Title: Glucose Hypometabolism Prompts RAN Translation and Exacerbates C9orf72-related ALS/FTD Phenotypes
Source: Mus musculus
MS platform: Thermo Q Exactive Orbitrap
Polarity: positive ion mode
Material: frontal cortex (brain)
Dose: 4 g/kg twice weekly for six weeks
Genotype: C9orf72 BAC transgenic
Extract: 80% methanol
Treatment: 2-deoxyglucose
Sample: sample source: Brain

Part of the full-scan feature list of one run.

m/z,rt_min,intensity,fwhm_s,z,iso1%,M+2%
245.043,10.74,4.3e4,11,-,-,-
154.086,10.74,3.5e4,11,-,-,-
198.084,10.76,4.6e5,8,-,-,-
303.050,10.76,2.6e5,10,-,-,-
126.102,10.76,1.1e5,20,-,-,-
270.107,10.76,1.0e5,11,-,-,-
527.156,10.76,9.4e4,8,-,-,-
114.055,10.76,9.2e4,13,-,-,-
316.149,10.76,7.7e4,12,-,-,-
164.091,10.76,7.7e4,11,-,-,-
120.055,10.76,7.0e4,23,-,-,-
94.052,10.76,6.2e4,18,-,-,-
122.060,10.76,5.2e4,13,-,-,-
161.092,10.76,4.9e4,10,-,-,-
236.112,10.76,4.5e4,8,-,-,-
125.107,10.76,4.4e4,20,-,-,-
759.218,10.76,3.8e4,12,-,-,-
170.092,10.78,4.0e5,36,-,-,-
320.203,10.78,3.5e5,22,1,11,-
88.039,10.78,3.3e5,8,-,-,-
157.073,10.78,3.3e5,18,-,-,-
263.110,10.78,3.0e5,7,-,-,-
163.053,10.78,2.7e5,26,-,-,-
260.134,10.78,2.0e5,7,-,-,-
268.103,10.78,1.9e5,18,-,-,-
370.170,10.78,1.8e5,8,-,-,-
234.076,10.78,1.7e5,17,-,-,-
179.128,10.78,1.0e5,8,-,-,-
120.101,10.78,9.2e4,19,-,-,-
128.081,10.78,9.0e4,17,-,-,-
262.139,10.78,8.5e4,11,-,-,-
150.013,10.78,8.2e4,6,-,-,-
284.170,10.78,7.7e4,8,-,-,-
213.123,10.78,6.1e4,24,-,-,-
290.065,10.78,5.3e4,7,-,-,-
452.216,10.80,5.1e5,8,-,-,-
349.116,10.80,3.4e5,14,1,16,-
320.090,10.80,3.0e5,11,-,-,-
252.107,10.80,2.5e5,10,-,-,-
350.100,10.80,2.3e5,8,-,-,-
356.155,10.80,2.2e5,10,-,-,-
292.647,10.80,1.8e5,6,-,-,-
198.010,10.80,1.7e5,11,-,-,-
504.023,10.80,1.6e5,6,-,-,-
230.102,10.80,1.5e5,11,-,-,-
717.057,10.80,1.1e5,6,-,-,-
177.100,10.80,1.1e5,7,-,-,-
402.142,10.80,1.1e5,13,-,-,-
219.097,10.80,9.9e4,11,-,-,-
279.117,10.80,9.5e4,13,-,-,-
304.160,10.80,9.2e4,6,-,-,-
239.138,10.80,8.8e4,10,-,-,-
207.158,10.80,8.7e4,26,-,-,-
145.060,10.80,8.6e4,6,-,-,-
389.176,10.80,7.9e4,8,-,-,-
143.081,10.80,7.5e4,19,-,-,-
126.066,10.80,7.4e4,19,-,-,-
132.065,10.80,7.2e4,16,-,-,-
303.176,10.80,6.7e4,19,-,-,-
270.147,10.80,6.7e4,6,-,-,-
563.123,10.80,6.7e4,5,-,-,-
279.100,10.80,6.5e4,10,-,-,-
291.117,10.80,5.9e4,19,-,-,-
233.149,10.80,5.6e4,6,-,-,-
134.071,10.80,5.5e4,11,-,-,-
711.066,10.82,2.2e5,7,-,-,-
715.061,10.82,2.2e5,7,-,-,-
113.070,10.82,1.9e5,12,-,-,-
136.096,10.82,1.7e5,14,-,-,-
274.150,10.82,1.6e5,11,-,-,-
200.102,10.82,1.3e5,6,-,-,-
709.069,10.82,9.4e4,8,-,-,-
261.107,10.82,9.0e4,7,-,-,-
148.042,10.82,8.8e4,8,-,-,-
122.027,10.82,7.9e4,5,-,-,-
341.026,10.82,7.1e4,6,-,-,-
107.047,10.82,6.0e4,10,-,-,-
424.194,10.84,4.2e5,7,-,-,-
340.027,10.84,3.9e5,11,-,-,-
713.065,10.84,2.4e5,7,-,-,-
76.075,10.84,2.2e5,13,-,-,-
98.983,10.84,1.5e5,5,-,-,-
399.129,10.84,1.3e5,7,-,-,-
541.145,10.84,8.3e4,13,-,-,-
264.046,10.85,5.6e5,18,-,-,-
264.054,10.85,3.2e5,15,-,-,-
184.044,10.85,1.8e5,18,-,-,-
228.195,10.85,1.1e5,16,-,-,-
280.138,10.85,1.1e5,10,-,-,-
588.190,10.85,1.1e5,7,-,-,-
275.123,10.85,8.3e4,18,-,-,-
263.049,10.87,5.4e5,18,-,-,-
360.149,10.87,1.3e5,23,-,-,-
251.184,10.87,9.6e4,19,-,-,-
311.123,10.87,8.6e4,10,-,-,-
97.027,10.87,4.9e4,15,-,-,-
71.072,10.87,4.2e4,13,-,-,-
184.056,10.89,4.6e5,13,-,-,-
166.026,10.89,3.8e5,14,-,-,-
98.983,10.89,2.4e5,6,-,-,-
87.016,10.89,1.9e5,7,-,-,-
452.042,10.89,1.8e5,13,-,-,-
351.077,10.89,1.3e5,12,-,-,-
717.111,10.89,1.1e5,13,-,-,-
318.201,10.89,1.0e5,8,-,-,-
386.024,10.89,4.8e4,12,-,-,-
86.096,10.91,1.9e5,434,-,-,-
144.065,10.91,1.2e5,13,-,-,-
879.195,10.91,4.7e4,6,-,-,-
325.105,10.91,4.5e4,14,-,-,-
395.159,10.93,4.8e5,15,-,-,-
434.185,10.93,1.6e5,14,-,-,-
72.081,10.93,9.9e4,6,-,-,-
427.104,10.95,4.5e5,13,-,-,-
420.101,10.95,3.2e5,14,-,-,-
140.010,10.95,2.2e5,13,-,-,-
97.027,10.95,1.3e5,10,-,-,-
315.141,10.95,1.1e5,9,-,-,-
241.226,10.95,1.0e5,56,-,-,-
199.180,10.95,1.0e5,37,-,-,-
77.235,10.95,5.2e4,8,-,-,-
878.195,10.97,2.6e5,10,-,-,-
553.116,10.97,1.6e5,12,-,-,-
372.317,10.97,1.3e5,19,-,-,-
126.091,10.97,3.8e4,17,-,-,-
251.068,10.99,4.8e5,12,-,-,-
218.113,10.99,4.3e5,20,-,-,-
339.107,10.99,1.9e5,10,-,-,-
522.201,11.01,2.1e5,17,-,-,-
193.143,11.01,1.4e5,56,-,-,-
135.047,11.01,1.3e5,10,-,-,-
336.138,11.03,3.1e5,13,-,-,-
415.193,11.03,9.9e4,7,-,-,-
198.075,11.03,9.7e4,14,-,-,-
132.071,11.03,9.1e4,10,-,-,-
207.158,11.03,8.4e4,17,-,-,-
156.041,11.05,4.6e5,11,-,-,-
288.074,11.05,2.9e5,15,-,-,-
308.144,11.05,1.9e5,10,-,-,-
233.125,11.05,1.5e5,11,-,-,-
113.107,11.05,6.8e4,6,-,-,-
228.195,11.05,6.4e4,17,-,-,-
157.097,11.05,5.8e4,8,-,-,-
122.027,11.05,5.8e4,18,-,-,-
172.169,11.05,5.2e4,17,-,-,-
132.065,11.05,3.6e4,13,-,-,-
219.097,11.07,3.3e5,11,-,-,-
76.075,11.07,2.6e5,20,-,-,-
175.082,11.07,2.6e5,11,-,-,-
84.044,11.07,1.4e5,7,-,-,-
190.107,11.07,1.3e5,36,-,-,-
212.148,11.07,9.5e4,5,-,-,-
147.069,11.07,9.2e4,7,-,-,-
366.143,11.07,8.4e4,11,-,-,-
155.117,11.07,5.6e4,11,-,-,-
168.076,11.07,4.6e4,14,-,-,-
215.102,11.09,3.5e5,13,-,-,-
290.079,11.09,2.7e5,18,1,10,-
262.150,11.09,1.6e5,17,-,-,-
159.157,11.09,7.5e4,13,-,-,-
314.950,11.09,6.8e4,11,-,-,-
303.176,11.09,5.8e4,16,-,-,-
222.029,11.09,5.5e4,12,-,-,-
134.071,11.09,5.0e4,16,-,-,-
122.060,11.09,4.9e4,13,-,-,-
180.086,11.11,2.7e5,23,-,-,-
77.021,11.11,2.2e5,14,-,-,-
162.021,11.11,1.8e5,12,-,-,-
513.137,11.11,1.6e5,14,-,-,-
245.058,11.11,1.4e5,13,-,-,-
520.181,11.11,1.3e5,12,-,-,-
677.132,11.11,8.4e4,14,-,-,-
151.086,11.11,8.1e4,6,-,-,-
200.022,11.11,6.0e4,7,-,-,-
252.143,11.11,5.8e4,6,-,-,-
216.086,11.11,5.8e4,11,-,-,-
387.063,11.11,5.7e4,6,-,-,-
329.155,11.11,4.6e4,8,-,-,-
76.021,11.13,1.5e5,11,-,-,-
147.070,11.13,1.1e5,13,-,-,-
400.242,11.13,8.6e4,16,-,-,-
273.155,11.13,7.1e4,7,-,-,-
173.091,11.13,7.1e4,12,-,-,-
127.050,11.13,6.6e4,5,-,-,-
165.113,11.13,6.1e4,16,-,-,-
248.169,11.13,5.6e4,11,-,-,-
150.055,11.13,5.4e4,14,-,-,-
144.101,11.13,5.3e4,8,-,-,-
758.218,11.13,4.9e4,11,-,-,-
523.204,11.13,4.9e4,12,-,-,-
133.076,11.13,3.7e4,13,-,-,-
233.058,11.15,5.0e5,13,1,6,-
291.064,11.15,1.5e5,17,-,-,-
421.148,11.15,1.3e5,13,-,-,-
158.117,11.15,1.0e5,16,-,-,-
320.090,11.15,1.0e5,11,-,-,-
169.079,11.15,8.5e4,10,-,-,-
233.914,11.15,7.5e4,10,-,-,-
150.112,11.15,6.7e4,11,-,-,-
182.031,11.15,5.7e4,12,-,-,-
238.091,11.15,5.6e4,8,-,-,-
123.091,11.15,5.3e4,10,-,-,-
204.086,11.15,5.1e4,14,-,-,-
253.179,11.15,4.6e4,11,-,-,-
270.154,11.15,4.1e4,11,-,-,-
519.177,11.17,6.1e5,13,-,-,-
142.032,11.17,1.1e5,13,-,-,-
922.253,11.17,8.2e4,7,-,-,-
205.081,11.17,7.4e4,14,-,-,-
185.115,11.17,5.9e4,10,-,-,-
302.133,11.17,5.7e4,8,-,-,-
217.106,11.17,5.5e4,11,-,-,-
186.123,11.17,5.4e4,7,-,-,-
160.096,11.17,5.1e4,7,-,-,-
228.231,11.17,4.8e4,13,-,-,-
76.020,11.17,4.7e4,11,-,-,-
195.122,11.19,2.8e5,60,-,-,-
311.097,11.19,1.4e5,12,-,-,-
405.196,11.19,9.7e4,7,-,-,-
239.138,11.19,7.7e4,19,-,-,-
490.223,11.19,6.9e4,12,-,-,-
610.181,11.19,6.7e4,5,-,-,-
235.912,11.19,5.9e4,6,-,-,-
210.169,11.19,5.8e4,14,-,-,-
236.148,11.19,5.5e4,12,-,-,-
326.106,11.19,5.4e4,8,-,-,-
637.154,11.21,3.5e5,12,1,31,-
172.119,11.21,2.1e5,46,-,-,-
207.123,11.21,1.2e5,332,-,-,-
384.148,11.21,1.2e5,9,-,-,-
275.170,11.21,1.0e5,15,-,-,-
335.062,11.21,8.9e4,5,-,-,-
386.067,11.21,8.1e4,5,-,-,-
156.138,11.21,7.0e4,4,-,-,-
289.161,11.21,6.0e4,10,-,-,-
112.075,11.21,5.9e4,14,-,-,-
759.217,11.21,5.3e4,9,-,-,-
213.123,11.21,4.8e4,13,-,-,-
181.162,11.23,1.2e5,15,-,-,-
117.102,11.23,1.1e5,33,-,-,-
133.105,11.23,9.9e4,11,-,-,-
174.127,11.23,6.4e4,8,-,-,-
234.144,11.25,2.6e5,13,-,-,-
313.113,11.25,1.1e5,11,-,-,-
259.150,11.25,9.4e4,15,-,-,-
136.112,11.25,9.0e4,7,-,-,-
298.955,11.27,2.1e5,11,-,-,-
290.170,11.27,1.7e5,12,-,-,-
128.107,11.27,1.3e5,392,-,-,-
190.090,11.27,1.3e5,13,-,-,-
114.127,11.27,1.1e5,9,-,-,-
213.093,11.27,7.1e4,44,-,-,-
148.043,11.29,5.0e5,14,-,-,-
282.117,11.29,2.4e5,11,-,-,-
249.107,11.29,1.7e5,12,-,-,-
102.050,11.29,6.0e4,6,-,-,-
295.113,11.31,6.0e5,13,1,8,-
261.154,11.31,1.9e5,11,-,-,-
156.074,11.31,1.3e5,18,-,-,-
352.053,11.31,1.2e5,14,-,-,-
345.104,11.31,1.1e5,9,-,-,-
75.031,11.31,5.9e4,8,-,-,-
82.065,11.31,4.7e4,13,-,-,-
172.060,11.33,6.1e5,14,-,-,-
359.147,11.33,3.6e5,19,-,-,-
333.059,11.33,2.8e5,13,-,-,-
247.093,11.33,1.9e5,34,-,-,-
85.028,11.33,1.7e5,8,-,-,-
214.098,11.33,1.6e5,43,-,-,-
103.062,11.33,1.3e5,6,-,-,-
139.086,11.33,1.1e5,20,-,-,-
194.084,11.35,3.0e5,50,-,-,-
170.042,11.35,2.1e5,16,-,-,-
124.112,11.35,5.4e4,18,-,-,-
126.102,11.35,5.3e4,31,-,-,-
125.071,11.37,4.5e5,54,-,-,-
652.227,11.37,3.1e5,15,-,-,-
130.056,11.37,2.1e5,14,-,-,-
232.081,11.37,1.8e5,12,-,-,-
480.112,11.37,1.7e5,6,-,-,-
226.037,11.37,1.7e5,19,-,-,-
227.033,11.37,1.6e5,9,-,-,-
135.055,11.37,9.5e4,15,-,-,-
383.037,11.37,5.8e4,8,-,-,-
148.040,11.39,3.8e5,7,-,-,-
192.023,11.39,2.5e5,15,-,-,-
268.059,11.39,1.4e5,11,-,-,-
80.049,11.39,1.4e5,14,-,-,-
479.129,11.39,1.2e5,8,-,-,-
172.152,11.39,1.2e5,371,-,-,-
394.148,11.39,1.1e5,12,-,-,-
144.138,11.39,8.9e4,15,-,-,-
293.083,11.39,5.4e4,16,-,-,-
148.080,11.41,6.0e5,13,-,-,-
527.156,11.41,4.4e5,14,1,20,-
74.096,11.41,4.2e5,16,-,-,-
347.227,11.41,2.5e5,9,-,-,-
130.045,11.43,3.0e5,5,-,-,-
84.063,11.43,1.6e5,175,-,-,-
148.026,11.43,1.2e5,8,-,-,-
653.229,11.43,9.0e4,12,-,-,-
329.155,11.43,7.6e4,6,-,-,-
522.201,11.45,3.9e5,17,1,20,-
451.165,11.45,3.4e5,11,1,11,-
204.086,11.45,3.2e5,12,-,-,-
279.154,11.45,2.9e5,24,-,-,-
323.100,11.45,1.3e5,19,-,-,-
342.068,11.45,1.2e5,9,-,-,-
110.060,11.45,1.2e5,20,-,-,-
306.128,11.45,1.1e5,15,-,-,-
251.184,11.45,9.6e4,24,-,-,-
248.169,11.45,7.8e4,8,-,-,-
138.091,11.45,7.3e4,12,-,-,-
219.994,11.45,7.0e4,6,-,-,-
345.083,11.45,6.9e4,11,-,-,-
326.094,11.47,3.3e5,9,1,9,-
511.095,11.47,3.1e5,11,1,18,-
136.075,11.47,1.0e5,19,-,-,-
298.051,11.47,7.2e4,8,-,-,-
153.065,11.47,6.6e4,12,-,-,-
226.068,11.47,5.7e4,5,-,-,-
206.048,11.49,1.5e5,7,-,-,-
184.064,11.49,1.2e5,6,-,-,-
345.139,11.49,1.1e5,14,-,-,-
262.150,11.49,7.3e4,9,-,-,-
297.107,11.49,6.0e4,11,-,-,-
111.074,11.49,5.6e4,11,-,-,-
287.018,11.49,4.9e4,12,-,-,-
218.124,11.51,4.2e5,11,-,-,-
122.081,11.51,1.7e5,28,-,-,-
157.073,11.51,1.3e5,24,-,-,-
163.053,11.51,9.9e4,8,-,-,-
136.112,11.51,8.6e4,18,-,-,-
259.052,11.51,8.6e4,11,-,-,-
176.102,11.51,7.0e4,23,-,-,-
270.107,11.51,5.5e4,9,-,-,-
375.197,11.51,5.2e4,8,-,-,-
359.165,11.51,4.8e4,11,-,-,-
110.071,11.53,3.3e5,42,-,-,-
384.123,11.53,9.6e4,8,-,-,-
237.071,11.53,9.0e4,12,-,-,-
347.166,11.53,8.0e4,9,-,-,-
319.043,11.53,8.0e4,7,-,-,-
112.039,11.53,6.3e4,14,-,-,-
215.102,11.53,5.4e4,9,-,-,-
264.046,11.53,4.8e4,12,-,-,-
318.201,11.55,2.4e5,12,-,-,-
306.074,11.55,2.3e5,27,-,-,-
204.133,11.55,1.5e5,15,-,-,-
178.008,11.55,1.4e5,11,-,-,-
559.093,11.55,1.1e5,14,-,-,-
431.071,11.55,1.0e5,8,-,-,-
173.091,11.55,9.1e4,29,-,-,-
474.136,11.55,7.7e4,8,-,-,-
758.218,11.55,6.9e4,6,-,-,-
459.183,11.55,6.1e4,9,-,-,-
219.060,11.55,5.9e4,8,-,-,-
689.208,11.55,5.8e4,18,-,-,-
370.108,11.55,5.0e4,6,-,-,-
404.175,11.55,5.0e4,7,-,-,-
440.132,11.55,4.9e4,15,-,-,-
452.154,11.57,2.3e5,13,-,-,-
281.073,11.57,1.9e5,8,-,-,-
281.097,11.57,1.3e5,9,-,-,-
155.053,11.57,1.0e5,6,-,-,-
235.091,11.57,9.9e4,13,-,-,-
251.068,11.57,8.9e4,19,-,-,-
460.191,11.57,8.6e4,9,-,-,-
147.070,11.57,6.5e4,5,-,-,-
176.091,11.57,6.0e4,13,-,-,-
759.217,11.57,5.7e4,6,-,-,-
133.074,11.57,5.1e4,7,-,-,-
184.096,11.57,4.9e4,11,-,-,-
273.118,11.59,1.8e5,13,-,-,-
267.081,11.59,1.7e5,7,-,-,-
314.073,11.59,1.4e5,12,-,-,-
115.050,11.59,1.3e5,13,-,-,-
638.211,11.59,1.2e5,8,-,-,-
207.158,11.59,7.7e4,17,-,-,-
156.026,11.59,7.2e4,7,-,-,-
213.123,11.59,6.6e4,11,-,-,-
245.058,11.59,5.4e4,9,-,-,-
308.113,11.59,5.4e4,11,-,-,-
134.040,11.61,4.7e5,6,-,-,-
134.039,11.61,4.1e5,11,-,-,-
134.049,11.61,3.6e5,14,-,-,-
135.041,11.61,3.2e5,12,-,-,-
261.143,11.61,2.5e5,14,-,-,-
108.080,11.61,1.4e5,369,-,-,-
218.113,11.61,1.4e5,30,-,-,-
126.127,11.61,1.3e5,375,-,-,-
254.044,11.61,1.1e5,12,-,-,-
233.914,11.61,1.1e5,30,-,-,-
194.102,11.61,1.0e5,18,-,-,-
299.103,11.61,1.0e5,7,-,-,-
201.086,11.61,9.6e4,12,-,-,-
247.047,11.61,8.7e4,23,-,-,-
241.081,11.61,8.1e4,9,-,-,-
454.147,11.61,6.0e4,12,-,-,-
768.119,11.63,4.5e5,14,1,27,13
